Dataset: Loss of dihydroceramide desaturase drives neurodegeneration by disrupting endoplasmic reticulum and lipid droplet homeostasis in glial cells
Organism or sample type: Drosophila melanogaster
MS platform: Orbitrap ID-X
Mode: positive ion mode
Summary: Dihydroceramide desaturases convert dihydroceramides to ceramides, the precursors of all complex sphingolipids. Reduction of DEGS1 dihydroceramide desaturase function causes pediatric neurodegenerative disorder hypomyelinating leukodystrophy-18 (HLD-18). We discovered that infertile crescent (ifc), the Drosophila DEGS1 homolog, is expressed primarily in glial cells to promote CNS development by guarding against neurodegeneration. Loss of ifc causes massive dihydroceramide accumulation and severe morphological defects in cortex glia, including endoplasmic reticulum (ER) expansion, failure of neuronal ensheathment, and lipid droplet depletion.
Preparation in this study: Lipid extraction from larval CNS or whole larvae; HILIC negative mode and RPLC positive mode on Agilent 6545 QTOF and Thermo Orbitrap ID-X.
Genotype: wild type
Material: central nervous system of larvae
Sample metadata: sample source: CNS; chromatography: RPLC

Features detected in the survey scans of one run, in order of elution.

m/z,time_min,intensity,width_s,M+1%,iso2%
813.497,15.39,4.7e4,6,-,-
1238.842,15.40,1.1e5,5,87,-
1210.812,15.40,8.3e4,5,55,33
732.503,15.40,6.3e4,5,-,-
1394.076,15.41,1.0e5,5,-,-
1415.054,15.42,5.9e4,5,-,-
1393.073,15.43,1.3e5,5,-,-
904.440,15.43,5.2e4,7,-,-
646.544,15.44,2.9e5,5,36,-
589.461,15.44,1.9e5,6,37,-
895.662,15.44,5.8e4,5,-,-
784.452,15.44,5.7e4,6,-,-
603.477,15.45,1.6e5,5,45,-
884.682,15.45,6.4e4,5,54,-
897.421,15.45,6.2e4,6,64,-
859.473,15.45,3.2e5,6,44,12
881.455,15.45,1.8e5,6,44,-
748.633,15.45,1.8e5,6,42,14
762.648,15.45,1.4e5,6,58,-
567.405,15.45,1.3e5,5,32,-
837.492,15.45,1.3e5,6,52,-
790.469,15.45,1.1e5,6,55,-
903.437,15.45,1.0e5,6,-,-
925.419,15.45,6.6e4,6,-,-
1254.837,15.45,6.1e4,6,93,-
762.470,15.45,6.0e4,5,-,-
643.517,15.46,1.3e5,6,-,-
745.480,15.46,1.2e5,6,51,-
1344.029,15.46,1.0e5,5,100,-
1366.012,15.46,6.2e4,3,76,-
773.479,15.46,5.6e4,6,-,-
1322.047,15.46,2.6e5,5,79,39
838.623,15.46,1.2e5,5,-,-
767.462,15.46,8.7e4,6,65,-
875.441,15.46,7.0e4,5,-,-
721.465,15.46,4.8e4,6,-,-
699.484,15.47,9.3e4,6,43,-
837.620,15.49,2.1e5,6,-,-
863.564,15.49,1.2e5,7,66,26
686.473,15.50,6.5e4,6,-,-
1419.089,15.50,1.2e5,5,-,-
908.622,15.50,1.1e5,6,-,-
253.239,15.50,6.5e4,10,-,-
1490.115,15.51,7.5e4,6,90,51
814.640,15.53,2.0e5,5,49,14
1420.093,15.53,8.0e4,5,-,-
1236.827,15.54,9.0e4,7,86,-
765.537,15.54,6.7e4,9,-,-
1208.797,15.54,5.3e4,6,111,-
626.216,15.55,3.9e5,5,53,32
610.504,15.55,2.5e5,5,44,10
638.535,15.55,2.1e5,5,44,-
882.280,15.55,1.6e5,5,-,-
729.526,15.55,1.4e5,7,-,-
758.516,15.55,1.1e5,4,47,-
720.554,15.55,9.3e4,10,-,-
894.276,15.55,6.8e4,6,-,-
680.582,15.55,6.1e4,6,-,-
452.395,15.55,5.7e4,4,-,-
847.569,15.55,5.3e4,5,57,-
911.513,15.55,4.9e4,12,-,-
654.247,15.55,6.8e4,5,58,-
982.455,15.55,5.2e4,6,-,-
758.536,15.56,1.5e5,3,-,-
1001.482,15.56,6.7e4,9,-,-
784.510,15.56,3.4e5,8,46,12
807.586,15.56,1.5e5,8,-,-
806.492,15.56,1.3e5,8,56,-
960.474,15.56,6.2e4,7,51,-
644.494,15.56,5.2e4,6,-,-
973.484,15.56,5.0e4,9,-,-
728.523,15.57,2.0e5,8,-,-
616.493,15.57,9.0e4,5,-,-
883.279,15.57,7.9e4,4,-,-
788.068,15.57,5.1e4,8,-,-
891.277,15.58,1.9e5,6,86,66
644.525,15.58,8.8e4,6,-,-
525.381,15.58,5.8e4,7,62,-
787.065,15.60,9.2e4,6,91,-
867.534,15.60,6.3e4,5,-,-
994.463,15.61,9.0e4,8,-,-
522.597,15.61,3.1e5,12,45,-
525.046,15.61,5.2e4,6,-,-
978.496,15.62,2.6e5,10,49,16
957.518,15.62,2.3e5,11,32,-
849.542,15.62,1.3e5,7,-,-
1000.479,15.62,1.3e5,9,-,-
838.509,15.62,1.2e5,9,-,-
843.525,15.62,1.1e5,9,-,-
910.509,15.62,6.8e4,10,-,-
1176.442,15.62,5.5e4,5,-,-
782.056,15.62,5.2e4,6,-,-
972.481,15.63,8.2e4,10,-,-
868.534,15.63,5.5e4,6,89,-
1160.836,15.63,5.2e4,3,-,-
782.558,15.63,3.8e5,10,-,-
934.533,15.63,1.1e5,12,-,-
888.605,15.63,7.4e4,10,52,-
842.521,15.64,1.6e5,11,-,-
890.515,15.64,7.1e4,5,64,-
880.025,15.64,6.9e4,7,81,-
820.533,15.64,6.1e4,3,-,-
901.511,15.64,5.8e4,4,-,-
1156.824,15.64,5.2e4,3,-,-
936.567,15.64,5.0e4,56,-,-
1148.339,15.64,4.9e4,2,109,-
850.545,15.64,4.8e4,5,-,-
866.532,15.65,2.2e5,11,-,-
859.512,15.65,8.2e4,9,-,-
861.696,15.65,5.6e4,9,-,-
1149.344,15.65,4.8e4,4,-,-
796.525,15.65,3.1e5,10,60,14
882.597,15.65,2.6e5,6,25,-
848.538,15.65,2.4e5,11,-,-
864.567,15.65,2.1e5,5,34,-
769.559,15.65,1.2e5,5,97,-
777.542,15.65,1.0e5,6,82,-
518.404,15.65,1.0e5,6,-,-
783.559,15.65,7.4e4,10,-,-
1159.331,15.65,7.0e4,4,119,-
935.536,15.65,6.0e4,13,-,-
885.546,15.66,3.5e5,6,48,17
908.622,15.66,2.8e5,6,72,-
781.052,15.66,2.3e5,6,-,-
907.527,15.66,9.9e4,4,43,-
879.524,15.66,9.9e4,10,-,-
826.544,15.66,6.1e4,3,-,-
859.689,15.66,2.4e5,13,-,-
759.605,15.66,2.2e5,8,-,-
846.677,15.66,1.9e5,12,39,-
863.564,15.67,4.0e5,5,-,-
851.635,15.67,2.3e5,6,54,-
1034.797,15.67,1.7e5,8,75,-
734.593,15.67,1.3e5,5,60,-
809.589,15.67,6.9e4,5,-,-
398.762,15.67,6.2e4,7,-,-
776.639,15.67,4.9e4,6,-,-
517.902,15.68,1.4e5,6,-,-
1008.470,15.68,7.0e4,9,-,-
910.628,15.68,5.6e4,6,-,-
831.658,15.68,5.1e4,12,56,-
845.674,15.68,3.6e5,9,-,-
860.693,15.68,1.4e5,13,-,-
758.643,15.68,7.3e4,7,-,-
808.587,15.68,6.8e4,14,-,-
1470.048,15.70,7.4e4,5,81,44
827.495,15.70,7.4e4,8,-,-
840.655,15.70,1.4e5,5,-,-
986.488,15.70,1.3e5,5,-,-
875.648,15.70,1.2e5,6,66,21
1451.077,15.70,6.2e4,5,-,-
605.541,15.70,5.5e4,6,-,-
1448.067,15.71,3.6e5,6,94,41
889.664,15.71,1.1e5,6,74,33
793.632,15.71,6.4e4,6,-,-
758.482,15.71,4.8e4,6,-,-
832.507,15.71,3.2e5,9,-,-
964.507,15.71,1.2e5,6,48,-
618.512,15.71,8.7e4,3,-,-
578.522,15.71,7.6e4,6,-,-
791.627,15.72,3.2e5,6,-,-
1294.905,15.72,1.6e5,4,83,34
826.491,15.72,1.5e5,6,-,-
794.590,15.72,8.4e4,5,-,-
841.659,15.72,7.8e4,5,34,-
904.419,15.72,5.0e4,8,-,-
1280.889,15.73,3.3e5,5,89,36
1215.767,15.73,2.6e5,5,74,36
812.532,15.73,1.8e5,7,-,-
1266.873,15.73,1.1e5,5,86,30
775.462,15.73,6.6e4,6,-,-
791.449,15.73,6.0e4,8,-,-
1322.886,15.73,5.8e4,7,69,-
691.474,15.73,5.3e4,6,-,-
779.618,15.73,5.2e4,6,-,-
735.564,15.73,2.5e5,6,42,-
1231.741,15.73,1.8e5,6,92,45
833.510,15.74,1.6e5,9,-,-
728.462,15.74,1.0e5,6,45,-
848.474,15.74,5.4e4,7,-,-
766.559,15.75,2.7e5,6,47,16
866.470,15.75,2.1e5,6,46,16
1401.986,15.75,1.7e5,5,72,40
796.441,15.75,1.0e5,5,36,-
1254.845,15.75,8.0e4,5,39,-
694.518,15.75,7.9e4,5,-,-
987.492,15.75,7.0e4,9,-,-
771.514,15.75,5.7e4,5,-,-
663.531,15.75,5.5e4,6,50,-
772.517,15.75,5.4e4,4,-,-
777.611,15.75,3.9e5,6,56,-
792.630,15.75,1.8e5,6,-,-
577.519,15.75,1.5e5,6,-,-
774.459,15.75,1.4e5,6,-,-
749.532,15.75,7.4e4,5,-,-
1423.969,15.75,5.4e4,6,70,49
911.438,15.75,5.1e4,6,-,-
720.614,15.76,1.3e5,5,-,-
692.582,15.76,6.9e4,3,69,-
706.598,15.76,3.2e5,6,52,15
888.452,15.76,2.3e5,7,48,-
819.448,15.76,1.2e5,4,35,-
802.457,15.76,7.3e4,5,41,-
797.466,15.76,5.5e4,5,50,-
1030.453,15.76,5.2e4,3,-,-
813.431,15.76,5.0e4,5,-,-
1064.416,15.76,4.9e4,5,-,-
641.475,15.77,1.8e5,4,35,-
910.434,15.77,1.2e5,7,-,-
1236.827,15.77,6.6e4,3,-,-
926.399,15.77,5.9e4,4,41,-
932.416,15.78,9.3e4,5,41,-
721.617,15.78,6.4e4,5,-,-
784.619,15.80,1.6e5,3,-,-
242.917,15.80,6.1e4,14,-,-
728.522,15.81,1.9e5,6,49,-
1474.084,15.81,1.4e5,5,95,46
772.620,15.81,6.1e4,6,29,-
745.630,15.81,5.7e4,5,-,-
700.572,15.81,3.0e5,6,47,-
1496.065,15.81,5.1e4,5,114,-
722.554,15.82,1.2e5,6,40,-
220.935,15.82,1.0e5,15,-,-
770.614,15.83,4.1e5,5,50,-
532.470,15.83,2.5e5,6,-,-
871.690,15.83,2.1e5,7,55,22
874.554,15.83,1.7e5,6,-,-
554.526,15.83,1.3e5,7,-,-
868.537,15.83,1.1e5,7,65,-
960.549,15.83,7.2e4,6,58,-
982.531,15.84,3.4e5,6,49,14
822.541,15.84,2.0e5,6,46,-
568.541,15.84,1.2e5,6,-,-
830.629,15.84,1.1e5,7,-,-
802.559,15.84,8.6e4,4,-,-
803.561,15.84,7.6e4,5,59,-
1026.495,15.84,7.4e4,5,72,-
795.576,15.84,6.1e4,5,104,-
682.562,15.84,6.1e4,6,-,-
998.497,15.84,5.8e4,6,-,-
905.541,15.84,5.7e4,5,69,-
936.525,15.84,5.4e4,6,-,-
612.612,15.84,4.9e4,5,-,-
555.546,15.84,4.8e4,8,-,-
891.544,15.85,2.9e5,6,68,20
1004.513,15.85,1.6e5,6,49,18
597.593,15.85,1.3e5,6,44,-
533.474,15.85,1.2e5,5,-,-
875.558,15.85,1.1e5,6,24,-
864.525,15.85,1.0e5,6,-,-
807.068,15.85,8.9e4,5,-,-
782.570,15.85,6.6e4,22,-,-
411.770,15.85,4.9e4,4,-,-
611.609,15.86,7.8e4,6,-,-
914.621,15.86,5.1e4,6,69,-
885.528,15.86,4.8e4,6,-,-
784.627,15.87,3.2e5,3,37,-
885.705,15.87,1.5e5,7,57,20
785.622,15.87,1.4e5,2,-,-
555.529,15.87,5.7e4,7,-,-
757.551,15.88,1.0e5,6,-,-
685.525,15.93,4.8e4,6,-,-
663.543,15.95,4.1e5,6,-,-
937.453,15.95,9.5e4,15,-,-
952.415,15.95,7.3e4,15,-,-
1090.431,15.95,5.2e4,11,-,-
823.482,15.98,1.1e5,15,49,-
1206.725,15.98,4.9e4,3,-,-
1020.781,15.99,1.8e5,7,-,-
915.471,15.99,1.6e5,15,37,-
566.478,15.99,1.5e5,5,-,-
794.554,15.99,9.5e4,6,-,-
1497.981,15.99,6.1e4,10,-,-
890.444,15.99,5.1e4,14,-,-
636.556,15.99,5.0e4,5,44,-
515.366,15.99,4.7e4,5,-,-
796.629,16.00,2.9e5,6,57,-
594.509,16.00,1.4e5,6,43,-
716.552,16.00,1.2e5,8,-,-
1184.242,16.01,5.4e4,7,124,-
893.489,16.02,1.4e5,12,-,-
1021.784,16.02,1.2e5,7,46,-
768.551,16.02,6.5e4,5,-,-
567.481,16.02,5.8e4,6,-,-
1204.219,16.02,5.2e4,1,-,-
760.559,16.02,1.9e5,4,40,-
510.895,16.02,1.8e5,7,60,-
822.456,16.02,1.6e5,14,40,-
717.555,16.02,1.5e5,7,-,-
801.478,16.02,1.4e5,7,-,-
1454.518,16.02,1.3e5,5,74,-
802.606,16.02,1.0e5,6,-,-
1469.985,16.02,7.9e4,6,99,66
630.509,16.02,7.4e4,6,35,-
730.538,16.02,7.2e4,8,-,-
810.600,16.02,6.8e4,5,69,-
1094.255,16.02,6.2e4,5,67,-
1462.502,16.02,6.1e4,4,110,-
1195.233,16.02,5.9e4,5,113,-
717.573,16.02,5.6e4,6,-,-
1104.242,16.02,5.4e4,5,202,-
1416.041,16.02,5.1e4,4,-,-
795.557,16.02,4.8e4,6,-,-
754.477,16.03,2.8e5,6,37,12
638.608,16.03,2.7e5,15,52,13
1475.999,16.03,2.0e5,8,84,-
1465.508,16.03,1.1e5,3,41,-
790.610,16.03,8.6e4,5,51,-
1466.011,16.03,7.7e4,5,35,-
1144.771,16.03,6.9e4,11,-,-
783.565,16.03,5.6e4,5,-,-
722.507,16.03,5.1e4,13,62,-
831.658,16.03,5.1e4,5,56,-
784.496,16.03,4.9e4,7,-,-
735.496,16.03,6.8e4,7,-,-
840.450,16.03,5.8e4,5,-,-
1443.025,16.03,5.6e4,4,173,-
892.486,16.04,3.2e5,12,-,-
800.474,16.04,2.8e5,8,-,-
668.619,16.04,9.6e4,13,45,-
774.575,16.04,8.7e4,6,60,-
763.586,16.04,5.3e4,7,-,-
1185.245,16.04,4.9e4,4,-,-
1417.044,16.04,4.8e4,5,48,-
914.468,16.05,3.5e5,15,-,-
789.611,16.05,1.4e5,6,-,-
828.473,16.05,9.7e4,15,65,-
1498.985,16.05,6.5e4,8,-,-
740.510,16.05,4.0e5,12,18,-
761.489,16.05,3.9e5,14,23,-
1478.006,16.05,8.3e4,8,-,-
1093.252,16.05,8.2e4,5,111,-
776.460,16.05,7.6e4,14,-,-
930.435,16.05,7.3e4,15,-,-
1465.007,16.05,7.0e4,5,-,-
1105.246,16.05,7.0e4,4,-,-
735.997,16.05,6.9e4,6,-,-
1196.236,16.05,5.5e4,5,-,-
1145.774,16.06,4.8e4,13,-,-
659.492,16.07,1.4e5,6,74,-
656.582,16.07,6.4e4,8,-,-
732.613,16.07,1.4e5,5,53,19
1172.801,16.07,1.0e5,11,63,-
839.447,16.07,8.5e4,15,-,-
1317.974,16.07,8.2e4,7,-,-
667.491,16.07,7.1e4,6,53,-
958.431,16.09,1.4e5,5,52,-
690.567,16.09,3.1e5,6,47,-
936.450,16.09,1.9e5,15,-,-
493.457,16.09,1.1e5,48,-,-
1318.978,16.09,7.4e4,6,-,-
675.543,16.09,6.8e4,8,40,-
980.413,16.09,6.7e4,5,44,-
746.629,16.09,5.6e4,5,-,-
758.512,16.09,4.8e4,5,52,-
845.463,16.10,1.6e5,14,45,-
1149.727,16.10,5.0e4,7,85,-
418.881,16.13,7.0e4,4,-,-
604.497,16.14,3.8e5,6,43,7
487.418,16.14,6.5e4,5,-,-
646.544,16.14,3.4e5,5,41,-
660.559,16.14,2.2e5,5,44,-
754.619,16.14,1.6e5,4,47,-
632.528,16.14,9.4e4,6,36,-
581.421,16.14,8.7e4,5,36,-
1459.055,16.14,8.1e4,7,49,-
731.543,16.14,5.9e4,5,-,-
525.046,16.14,5.3e4,2,-,-
1480.034,16.14,5.2e4,5,77,-
603.477,16.15,9.1e4,5,-,-
617.492,16.15,1.1e5,5,37,-
742.570,16.17,1.1e5,7,-,-
1458.052,16.17,9.7e4,6,-,-
919.505,16.18,9.4e4,8,-,-
827.494,16.18,7.1e4,7,-,-
849.497,16.19,1.1e5,8,42,-
854.489,16.19,9.7e4,8,-,-
601.519,16.20,3.9e5,6,46,13
718.574,16.20,1.1e5,6,40,-
963.468,16.20,9.9e4,8,-,-
956.452,16.20,8.4e4,8,-,-
802.476,16.20,8.0e4,8,48,-
978.431,16.20,7.5e4,9,-,-
815.627,16.20,7.5e4,5,44,-
633.520,16.20,7.4e4,6,58,-
743.572,16.20,7.0e4,5,-,-
843.658,16.21,3.9e5,7,51,18
940.483,16.21,3.0e5,7,42,16
662.572,16.21,2.7e5,6,44,12
848.472,16.21,1.3e5,7,37,-
780.493,16.21,1.3e5,7,52,-
619.504,16.21,1.1e5,6,44,-
865.462,16.21,7.4e4,8,52,-
676.587,16.21,6.3e4,5,43,-
800.590,16.21,5.2e4,5,47,-
916.459,16.21,5.1e4,7,48,-
918.501,16.21,1.9e5,7,-,-
826.490,16.21,1.7e5,7,-,-
843.480,16.21,7.6e4,8,50,-
831.649,16.21,7.6e4,6,-,-
